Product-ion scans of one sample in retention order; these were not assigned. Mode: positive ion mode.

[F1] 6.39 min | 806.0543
184.073,100
185.077,5
622.498,8
623.498,20
746.475,7
747.500,34
747.571,8
780.550,17
781.551,18
784.582,58
785.589,91
786.595,41
804.551,15
806.065,35

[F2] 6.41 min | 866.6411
184.073,10
808.585,100
866.637,27

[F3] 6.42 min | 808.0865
184.073,100
624.505,6
748.495,6
784.586,6
785.588,6
806.567,6

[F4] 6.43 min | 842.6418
184.073,11
659.501,6
783.494,8
784.586,100

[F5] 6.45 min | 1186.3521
184.072,5
746.561,5
758.570,15
759.576,4
780.548,22
781.552,8
782.563,7
784.585,20
796.578,4
806.570,28
807.577,5
808.583,17
830.565,19
1186.348,100

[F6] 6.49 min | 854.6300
184.073,11
767.581,5
796.585,100

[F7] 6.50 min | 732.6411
124.999,3
184.073,100
185.076,25
714.601,7

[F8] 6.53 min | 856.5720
184.074,3
673.518,10
769.595,1
796.510,2
797.510,10
797.591,4
798.593,38
856.581,100

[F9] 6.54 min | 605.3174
117.010,6
285.243,2
338.275,1
347.178,1
429.375,17
445.371,4
487.440,1
575.306,33
605.315,100

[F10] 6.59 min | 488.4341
59.063,4
164.084,4
165.090,7
359.209,4
430.379,100
471.332,10
488.435,29

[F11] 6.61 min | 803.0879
184.073,77
413.262,74
478.335,22
743.496,18
744.592,30
761.577,28
772.593,69
773.594,100
782.554,24
791.574,26
792.595,20
794.559,85
795.569,55
796.577,59

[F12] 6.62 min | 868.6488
184.073,10
810.600,100
868.650,26

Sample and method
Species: Rattus norvegicus
Time: 106 week of age
Sex: Female
Treatment: 8 weeks exercise training
Method: RP LC-QTOF
Material: plasma
Strain: high responder to training (HRT)
Dataset: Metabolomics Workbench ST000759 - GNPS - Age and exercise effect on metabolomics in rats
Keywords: Metabolomics Workbench, ST000759, MS analysis
